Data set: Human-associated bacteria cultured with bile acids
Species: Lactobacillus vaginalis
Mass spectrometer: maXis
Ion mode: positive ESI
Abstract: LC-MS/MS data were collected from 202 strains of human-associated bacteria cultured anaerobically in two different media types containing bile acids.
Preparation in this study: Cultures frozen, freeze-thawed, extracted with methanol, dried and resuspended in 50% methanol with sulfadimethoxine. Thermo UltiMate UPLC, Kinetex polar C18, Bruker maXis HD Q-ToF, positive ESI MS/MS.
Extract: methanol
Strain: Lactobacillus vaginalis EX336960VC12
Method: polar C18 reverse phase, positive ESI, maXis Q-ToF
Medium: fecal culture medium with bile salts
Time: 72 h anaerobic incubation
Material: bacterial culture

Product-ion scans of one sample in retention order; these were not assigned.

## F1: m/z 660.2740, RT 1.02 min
	97.029		15
	110.098		5
	115.038		12
	122.056		6
	131.056		7
	133.048		8
	137.054		7
	139.038		7
	200.128		24
	211.064		13
	218.137		13
	225.093		6
	228.128		35
	229.122		9
	246.134		100
	247.139		16
	248.116		7
	264.145		14
	302.131		5
	350.181		5
	378.177		21
	396.194		9
	431.155		5
	446.098		8
	465.228		6
	527.276		7
	596.262		13
	657.039		6

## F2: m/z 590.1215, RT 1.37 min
	97.027		10
	112.084		10
	113.036		13
	146.967		8
	151.930		12
	152.056		100
	154.052		10
	186.095		9
	187.109		10
	203.093		12
	227.070		8
	251.114		8
	252.064		10
	254.107		9
	260.128		11
	279.083		9
	311.071		15
	351.187		9
	370.211		10
	372.167		10
	387.978		9
	404.980		16
	441.042		9
	448.741		11
	486.682		15
	521.075		9
	560.026		9
	561.293		8

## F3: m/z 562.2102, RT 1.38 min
	86.094		12
	108.045		13
	114.056		15
	115.040		15
	120.081		12
	127.085		13
	131.083		24
	133.049		13
	143.006		11
	166.087		15
	171.070		11
	175.119		13
	180.928		15
	234.114		24
	235.115		14
	251.138		16
	262.108		56
	280.117		100
	281.120		18
	285.067		12
	296.205		13
	304.054		13
	318.079		11
	359.160		12
	360.157		12
	412.159		20
	430.512		11
	469.717		12

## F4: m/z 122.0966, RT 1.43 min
	77.039		46
	78.042		5
	78.982		5
	79.054		79
	80.056		4
	95.047		9
	97.077		7
	99.948		6
	103.053		50
	104.061		6
	105.045		19
	105.069		100
	106.071		23
	107.967		3
	109.941		5
	118.919		6
	120.079		4

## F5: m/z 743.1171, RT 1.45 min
	105.069		20
	122.094		14
	123.099		3
	257.134		3
	269.053		4
	276.117		3
	281.132		4
	284.167		3
	289.954		3
	333.050		3
	334.141		4
	360.121		3
	369.116		4
	437.040		3
	447.168		3
	467.113		3
	484.589		4
	488.939		3
	507.311		4
	540.016		4
	557.746		3
	558.021		4
	600.312		3
	602.023		5
	621.683		3
	622.029		100
	623.030		18
	736.795		3

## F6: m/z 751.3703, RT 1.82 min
	176.105		11
	224.103		9
	244.154		9
	253.104		11
	267.139		9
	283.104		10
	301.186		31
	346.166		10
	380.163		10
	452.197		16
	463.722		10
	469.284		9
	470.262		9
	472.515		11
	479.228		12
	481.391		9
	520.000		11
	526.289		15
	528.006		10
	530.938		10
	573.120		10
	582.652		10
	608.924		13
	651.725		9
	729.973		10
	747.920		9
	749.334		10
	751.380		100

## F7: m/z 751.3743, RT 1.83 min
	84.081		10
	155.077		12
	213.157		15
	226.119		25
	226.153		10
	244.179		11
	301.188		52
	380.167		11
	381.976		12
	386.658		12
	432.134		14
	433.195		13
	451.195		18
	469.276		31
	509.210		11
	512.570		10
	521.011		10
	531.078		13
	570.749		13
	591.713		14
	622.021		12
	627.154		11
	634.391		10
	670.607		12
	672.093		13
	726.297		11
	729.947		15
	751.368		100

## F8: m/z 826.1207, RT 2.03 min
	86.064		2
	188.071		54
	189.072		3
	205.098		22
	206.099		3
	262.111		3
	280.117		3
	429.125		2
	505.087		4
	539.991		3
	575.075		2
	606.451		2
	606.524		2
	622.028		100
	623.038		11
	624.035		7
	629.596		2
	762.861		2

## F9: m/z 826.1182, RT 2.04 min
	146.061		2
	188.071		26
	189.076		3
	205.097		16
	206.100		3
	622.029		100
	623.029		13
	624.032		3

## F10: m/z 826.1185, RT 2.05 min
	146.059		3
	188.071		34
	189.077		4
	205.097		13
	206.099		2
	622.029		100
	623.031		13

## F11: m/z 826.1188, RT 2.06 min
	146.059		4
	188.070		50
	189.074		2
	205.097		16
	206.097		2
	540.008		3
	622.029		100
	623.030		14
	624.031		3

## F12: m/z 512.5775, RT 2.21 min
	84.046		39
	86.060		29
	96.042		20
	102.056		25
	112.021		17
	129.101		70
	155.080		38
	156.078		18
	157.110		19
	159.081		23
	173.093		20
	187.049		17
	187.107		100
	195.088		38
	227.123		21
	244.130		20
	260.122		25
	266.157		29
	267.135		17
	296.124		19
	300.122		22
	332.124		22
	339.133		20
	347.174		28
	405.238		17
	454.231		20
	474.993		21
	484.207		18

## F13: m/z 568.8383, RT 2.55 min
	84.079		5
	86.096		19
	120.079		6
	127.084		5
	129.104		6
	155.084		6
	171.076		5
	183.149		6
	189.085		11
	197.127		5
	213.086		11
	214.090		5
	226.120		21
	229.154		22
	230.114		100
	231.117		16
	244.130		5
	263.143		4
	284.158		5
	339.202		8
	383.231		6
	399.223		33
	400.227		12
	434.711		4
	435.270		6
	468.245		18
	469.244		6
	567.289		5

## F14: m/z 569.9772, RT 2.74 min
	86.096		23
	110.070		23
	120.081		100
	129.105		14
	141.101		14
	171.111		28
	172.113		12
	188.070		13
	189.126		14
	199.107		16
	205.100		11
	213.124		44
	213.160		14
	214.117		19
	217.134		12
	219.149		39
	227.103		18
	243.132		13
	245.129		31
	247.142		42
	285.132		15
	322.195		12
	326.175		16
	337.127		13
	377.162		14
	418.895		13
	506.248		12
	526.259		12

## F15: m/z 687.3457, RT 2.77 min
	86.097		15
	120.081		100
	121.086		14
	169.096		42
	199.106		15
	217.136		21
	219.145		52
	229.155		14
	243.130		20
	247.149		42
	263.148		16
	284.124		24
	294.118		13
	304.086		13
	316.168		17
	318.180		23
	326.177		16
	375.161		14
	399.189		14
	414.093		19
	441.303		14
	459.200		16
	519.828		15
	565.215		15
	575.515		15
	622.022		27
	629.803		14
	634.317		13

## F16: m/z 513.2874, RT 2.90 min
	84.041		5
	120.080		13
	167.119		6
	171.150		32
	195.112		12
	217.132		8
	227.104		15
	245.115		100
	246.115		11
	247.121		6
	261.163		6
	314.184		5
	326.202		5
	342.180		29
	355.160		5
	356.152		5
	358.207		8
	375.234		5
	427.262		7
	428.271		9
	455.266		25
	456.270		8
	469.244		7
	472.300		14
	473.296		7
	486.273		5
	487.270		8
	499.213		7

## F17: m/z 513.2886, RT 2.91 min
	84.044		15
	84.081		6
	86.095		32
	101.072		11
	120.081		19
	167.118		8
	169.128		7
	171.148		36
	195.113		12
	199.144		22
	233.168		6
	242.151		9
	245.115		100
	246.118		9
	261.158		7
	296.197		9
	300.179		8
	342.180		30
	343.181		9
	355.169		8
	358.209		15
	427.275		15
	453.221		6
	455.265		31
	456.265		21
	472.288		11
	486.270		10
	487.284		6

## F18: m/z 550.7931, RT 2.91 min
	116.070		14
	129.104		11
	136.079		10
	137.079		9
	176.076		9
	183.149		14
	188.115		12
	199.184		12
	211.145		9
	213.086		11
	213.122		12
	219.148		9
	224.139		10
	227.099		7
	230.115		100
	232.111		8
	244.041		8
	245.130		16
	261.120		8
	285.007		8
	335.177		8
	337.225		21
	338.169		8
	338.225		17
	365.219		32
	386.713		10
	457.122		8
	487.518		8

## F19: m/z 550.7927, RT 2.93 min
	120.081		17
	121.087		15
	133.061		15
	136.074		35
	155.081		44
	164.927		15
	183.150		37
	211.073		18
	229.016		13
	230.113		100
	231.121		18
	235.105		14
	235.144		26
	243.098		13
	252.140		13
	291.167		12
	312.201		26
	315.194		13
	337.219		75
	365.217		24
	400.054		12
	425.857		17
	428.055		16
	459.919		12
	462.193		13
	472.186		14
	507.055		14
	529.278		15

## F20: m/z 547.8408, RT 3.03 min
	86.096		56
	120.079		21
	139.100		17
	183.149		36
	185.132		13
	211.147		27
	212.152		19
	231.173		45
	232.170		12
	249.158		20
	263.137		20
	313.693		27
	314.087		14
	327.684		35
	328.194		12
	336.201		25
	342.189		16
	362.224		20
	366.031		12
	372.669		12
	376.214		100
	376.719		76
	395.179		14
	419.259		15
	426.254		16
	432.761		34
	433.755		27
	547.844		13

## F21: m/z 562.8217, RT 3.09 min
	84.045		42
	86.095		37
	118.087		53
	120.078		59
	157.066		38
	167.111		38
	171.149		48
	195.113		27
	199.106		97
	199.143		81
	201.119		27
	209.089		32
	227.102		100
	245.134		48
	278.169		41
	292.162		33
	314.180		33
	326.170		60
	340.681		36
	342.174		53
	344.178		47
	426.216		26
	427.266		29
	455.263		67
	472.294		42
	473.299		36
	555.322		51
	556.332		43

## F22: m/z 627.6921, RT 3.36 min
	86.095		27
	121.082		10
	136.078		31
	156.113		15
	169.131		26
	181.105		13
	182.102		22
	183.147		15
	197.139		10
	201.124		10
	231.170		34
	344.208		10
	359.181		15
	383.202		10
	393.258		10
	421.174		19
	458.265		19
	472.314		10
	476.736		10
	479.988		10
	501.181		10
	514.228		14
	559.331		11
	617.319		11
	618.284		10
	624.031		100
	624.378		14
	625.035		34

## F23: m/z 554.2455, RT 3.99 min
	158.961		1
	173.053		1
	188.922		2
	226.045		1
	242.161		2
	316.389		1
	335.017		1
	339.100		2
	381.684		1
	395.262		1
	399.206		1
	414.977		1
	416.718		1
	446.305		1
	465.261		2
	486.256		1
	495.192		1
	500.202		2
	502.262		1
	509.611		2
	516.211		1
	518.217		4
	520.206		1
	531.699		1
	536.236		13
	537.235		6
	538.229		4
	554.246		100

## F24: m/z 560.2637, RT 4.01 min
	131.011		4
	201.120		4
	259.140		4
	285.825		5
	291.863		4
	306.998		10
	310.159		4
	320.098		4
	334.105		5
	337.086		7
	337.261		8
	364.171		7
	374.794		6
	382.201		8
	383.868		8
	427.104		5
	431.162		5
	444.988		5
	447.243		4
	453.415		5
	466.905		6
	468.950		5
	506.229		6
	529.249		4
	537.232		5
	558.185		6
	558.227		9
	560.256		100

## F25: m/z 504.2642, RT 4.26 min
	130.961		3
	131.046		3
	162.055		3
	210.910		3
	213.170		4
	245.838		3
	320.927		3
	350.174		3
	378.102		4
	386.946		3
	393.225		3
	402.914		3
	407.230		5
	415.853		3
	424.253		4
	431.096		3
	435.131		3
	440.236		3
	461.232		3
	466.225		3
	468.238		5
	470.296		3
	472.578		3
	479.205		3
	486.256		19
	487.264		3
	502.325		6
	504.265		100

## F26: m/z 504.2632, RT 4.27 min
	176.989		4
	195.006		5
	251.092		4
	281.049		5
	299.312		6
	315.090		6
	320.139		5
	325.015		4
	337.073		4
	367.137		4
	401.218		5
	404.221		5
	405.208		4
	409.483		7
	411.214		4
	412.793		5
	423.975		4
	424.251		7
	429.021		4
	429.419		4
	442.276		4
	450.195		4
	460.272		4
	462.191		4
	468.236		7
	486.254		24
	487.223		6
	504.263		100

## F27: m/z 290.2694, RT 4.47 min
	84.961		12
	88.075		34
	97.991		8
	98.978		7
	105.070		8
	108.989		7
	118.087		22
	122.080		12
	136.934		14
	139.005		7
	151.030		10
	152.046		6
	154.076		5
	156.888		8
	170.013		5
	188.916		5
	190.967		7
	202.040		7
	204.097		5
	215.924		6
	228.233		6
	232.120		7
	242.074		8
	242.247		100
	243.248		6
	244.249		9
	285.115		9
	290.265		73

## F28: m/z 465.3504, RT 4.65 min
	80.946		6
	124.999		8
	166.935		9
	177.129		7
	184.074		100
	185.080		8
	230.116		12
	248.976		7
	250.855		8
	254.907		10
	257.109		11
	262.919		6
	263.000		8
	267.098		9
	296.885		7
	313.133		14
	322.005		7
	329.146		7
	330.931		9
	331.215		8
	356.190		9
	357.029		6
	368.368		8
	370.229		6
	382.452		13
	403.717		7
	421.296		12
	451.939		8

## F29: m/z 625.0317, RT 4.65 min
	331.955		3
	393.971		3
	413.978		2
	415.974		2
	455.988		5
	475.993		4
	477.991		7
	540.007		16
	558.014		5
	622.029		100
	623.033		16

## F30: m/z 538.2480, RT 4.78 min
	99.983		8
	105.112		7
	184.075		23
	184.126		9
	185.054		6
	216.124		6
	278.856		7
	321.124		8
	350.740		6
	373.002		6
	392.370		7
	410.191		6
	431.076		7
	443.278		9
	445.009		6
	448.788		6
	467.172		6
	484.235		9
	497.172		8
	502.224		20
	503.230		7
	518.248		6
	519.718		6
	520.256		26
	521.168		7
	521.257		11
	527.357		9
	538.250		100

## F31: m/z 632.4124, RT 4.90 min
	199.150		2
	213.163		2
	245.155		2
	337.252		4
	355.263		100
	356.268		25
	357.269		4
	373.274		23
	374.276		6
	429.231		4
	431.278		8
	447.241		14
	448.247		4
	465.253		26
	466.254		7
	467.267		2
	483.267		5

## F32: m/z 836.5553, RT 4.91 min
	355.263		9
	356.267		3
	373.273		13
	374.278		3
	426.323		6
	431.277		100
	432.280		21
	449.288		7

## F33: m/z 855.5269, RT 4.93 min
	142.947		5
	203.112		5
	338.232		6
	355.265		11
	364.180		5
	374.271		5
	430.207		9
	431.275		10
	434.200		5
	447.244		70
	448.250		12
	451.174		5
	453.265		10
	465.250		68
	466.257		22
	483.257		13
	484.255		6
	489.235		5
	514.183		6
	563.038		6
	570.300		5
	614.098		5
	633.846		6
	651.384		14
	653.369		5
	782.534		6
	801.002		5
	855.523		100

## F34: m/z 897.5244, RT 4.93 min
	80.947		6
	85.084		3
	126.057		3
	147.122		3
	201.127		3
	314.279		3
	355.264		5
	356.265		4
	373.276		7
	431.278		16
	432.278		4
	433.284		4
	449.280		5
	453.259		21
	467.290		3
	484.338		3
	489.235		100
	490.237		37
	491.230		25
	492.242		7
	649.042		3
	659.370		3
	662.381		3
	679.357		2
	855.520		5
	856.533		6
	861.562		6
	897.521		4

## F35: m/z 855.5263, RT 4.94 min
	159.119		7
	355.261		25
	374.307		4
	381.761		4
	414.304		9
	416.232		4
	423.229		4
	427.751		4
	431.271		7
	432.283		17
	447.245		63
	448.244		10
	453.252		8
	461.230		4
	465.250		92
	466.260		20
	483.272		4
	483.863		4
	484.272		7
	487.209		4
	501.293		4
	523.662		4
	543.237		4
	620.359		4
	651.386		6
	667.327		4
	768.069		4
	855.528		100

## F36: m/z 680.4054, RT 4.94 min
	93.071		4
	136.068		4
	185.115		3
	337.250		9
	338.257		5
	355.261		100
	356.268		20
	373.275		31
	401.253		4
	410.764		5
	428.273		4
	431.295		3
	447.245		10
	447.739		5
	448.248		4
	465.253		12
	466.245		4
	492.262		3
	537.095		4
	545.223		3
	596.904		4
	614.915		3
	623.405		6
	624.407		7
	632.329		4
	632.405		7
	633.406		5
	643.376		3

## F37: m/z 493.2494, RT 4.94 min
	80.947		6
	82.943		21
	121.105		7
	133.101		7
	209.145		6
	355.256		5
	375.095		6
	411.222		6
	411.750		6
	418.265		6
	428.210		6
	429.184		6
	429.238		10
	431.279		36
	432.278		11
	447.245		100
	447.747		7
	448.250		15
	448.325		7
	449.240		9
	453.250		5
	456.252		5
	458.753		6
	465.255		72
	466.252		41
	467.240		6
	483.262		17
	484.274		12

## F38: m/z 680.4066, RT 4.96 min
	104.106		4
	197.126		5
	213.164		6
	223.000		5
	227.186		4
	337.255		6
	355.263		100
	356.268		19
	357.279		5
	373.277		35
	410.266		4
	411.275		5
	431.275		9
	437.269		5
	437.772		5
	447.244		5
	448.249		5
	465.253		19
	466.242		4
	467.757		4
	545.212		5
	572.140		5
	583.421		5
	605.394		5
	605.895		5
	614.895		6
	632.410		5
	651.379		9

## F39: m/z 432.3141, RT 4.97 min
	76.038		53
	107.080		59
	140.065		72
	145.099		96
	147.122		63
	148.118		52
	159.114		56
	169.104		69
	171.123		52
	173.132		68
	175.150		55
	183.137		49
	201.165		97
	242.108		56
	257.191		55
	258.107		56
	271.759		61
	291.188		56
	293.169		61
	302.129		59
	321.260		76
	334.836		52
	369.192		93
	374.006		55
	409.187		61
	413.226		93
	413.266		100
	414.302		58

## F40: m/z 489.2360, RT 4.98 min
	80.944		23
	82.942		15
	107.088		11
	121.099		12
	122.058		11
	175.026		9
	190.101		11
	213.165		11
	255.055		11
	284.701		11
	288.919		11
	290.242		13
	314.087		13
	326.143		9
	380.699		12
	420.222		21
	429.225		10
	431.273		100
	433.242		15
	447.240		63
	453.258		29
	454.256		28
	455.071		11
	456.265		9
	457.763		10
	465.251		94
	466.243		15
	483.260		13

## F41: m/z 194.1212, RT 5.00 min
	84.937		10
	90.906		7
	105.066		6
	107.014		6
	107.048		51
	108.052		7
	108.960		6
	121.103		8
	128.892		5
	135.044		100
	136.050		8
	148.050		6
	153.911		5
	162.073		7
	173.077		6
	179.102		4
	194.121		11

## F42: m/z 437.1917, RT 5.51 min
	84.086		5
	142.157		7
	149.058		9
	183.963		12
	184.889		9
	187.970		11
	202.173		9
	236.991		10
	238.882		8
	241.141		10
	265.073		8
	283.226		9
	289.982		6
	295.111		10
	299.886		7
	327.128		6
	333.237		4
	350.164		5
	355.865		7
	365.111		5
	365.777		6
	365.856		8
	385.937		8
	429.103		10
	437.196		100

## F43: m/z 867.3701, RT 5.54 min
	99.043		5
	129.106		3
	196.943		4
	231.174		3
	245.154		4
	250.009		4
	329.946		4
	392.856		4
	418.147		5
	430.783		4
	436.270		4
	437.194		7
	438.199		10
	452.249		4
	453.168		100
	454.173		29
	455.169		19
	466.795		5
	469.376		4
	474.067		5
	562.044		5
	612.836		4
	649.957		6
	664.712		4
	744.529		7
	765.161		4
	829.835		4
	836.716		6

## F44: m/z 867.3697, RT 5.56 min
	118.975		8
	135.018		9
	221.126		11
	226.880		10
	251.142		8
	320.882		8
	362.843		8
	400.956		10
	424.913		9
	432.114		10
	433.033		9
	453.170		100
	454.175		25
	455.176		23
	457.050		7
	469.774		7
	473.152		8
	497.246		8
	532.843		8
	611.059		8
	620.768		11
	622.049		11
	709.011		8
	723.051		8
	807.915		8
	825.870		10
	837.984		7
	853.741		7

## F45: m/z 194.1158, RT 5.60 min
	84.084		5
	92.902		7
	97.987		6
	105.043		5
	107.048		72
	108.055		4
	118.942		9
	132.906		8
	134.945		7
	135.043		100
	135.081		4
	137.027		6
	141.949		4
	150.014		4
	150.912		5
	150.937		5
	151.038		6
	185.046		7
	190.965		9
	194.118		13

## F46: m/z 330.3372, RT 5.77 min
	86.107		7
	97.100		9
	104.037		8
	106.085		19
	121.992		8
	140.897		8
	144.013		8
	150.893		6
	191.864		12
	200.856		8
	202.887		6
	209.077		7
	211.089		7
	220.945		9
	223.035		6
	224.106		8
	233.914		7
	239.943		8
	246.860		8
	262.100		10
	271.104		12
	279.976		7
	280.938		8
	284.127		8
	286.913		7
	312.337		12
	313.329		7
	330.340		100

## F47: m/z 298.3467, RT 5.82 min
	85.096		3
	97.063		3
	97.091		3
	98.988		3
	102.129		3
	140.012		4
	169.939		6
	184.208		6
	184.882		2
	186.222		46
	187.229		7
	188.866		2
	188.918		2
	195.937		5
	197.894		2
	199.038		4
	201.000		3
	201.883		3
	210.139		4
	211.137		2
	211.951		3
	214.258		3
	216.892		3
	251.173		3
	260.957		2
	263.117		2
	284.252		2
	298.348		100

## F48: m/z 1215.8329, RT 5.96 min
	431.255		5
	823.539		100
	824.544		51
	825.544		13
	826.553		3
	829.551		3

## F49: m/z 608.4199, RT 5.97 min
	81.069		2
	149.133		2
	217.197		2
	243.214		2
	263.195		3
	339.269		5
	340.266		2
	357.280		100
	358.284		24
	359.283		3
	403.268		3
	403.773		2
	412.272		4
	412.781		3
	431.245		18
	432.253		6
	449.259		17
	450.263		7
	467.268		13
	468.266		4
	608.417		3

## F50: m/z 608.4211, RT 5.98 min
	147.117		3
	161.130		4
	175.143		3
	207.135		3
	209.152		3
	215.174		3
	221.152		5
	229.194		3
	235.171		3
	339.273		7
	340.269		3
	357.278		100
	358.283		26
	359.281		4
	394.264		10
	403.265		4
	404.257		3
	412.280		7
	412.770		3
	413.242		7
	421.278		3
	429.234		3
	431.251		13
	432.246		4
	449.257		20
	467.272		13
	468.277		3
	599.413		3

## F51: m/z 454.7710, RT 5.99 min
	84.082		4
	109.104		5
	135.116		5
	195.141		5
	196.141		4
	221.150		7
	235.170		7
	247.166		3
	247.190		5
	263.191		4
	275.200		4
	276.202		4
	338.715		4
	349.783		4
	357.279		56
	358.280		13
	384.074		4
	414.254		5
	415.283		100
	416.284		18
	431.250		6
	432.248		6
	433.297		18
	434.295		9
	436.263		4
	437.261		4
	448.326		4
	449.253		9
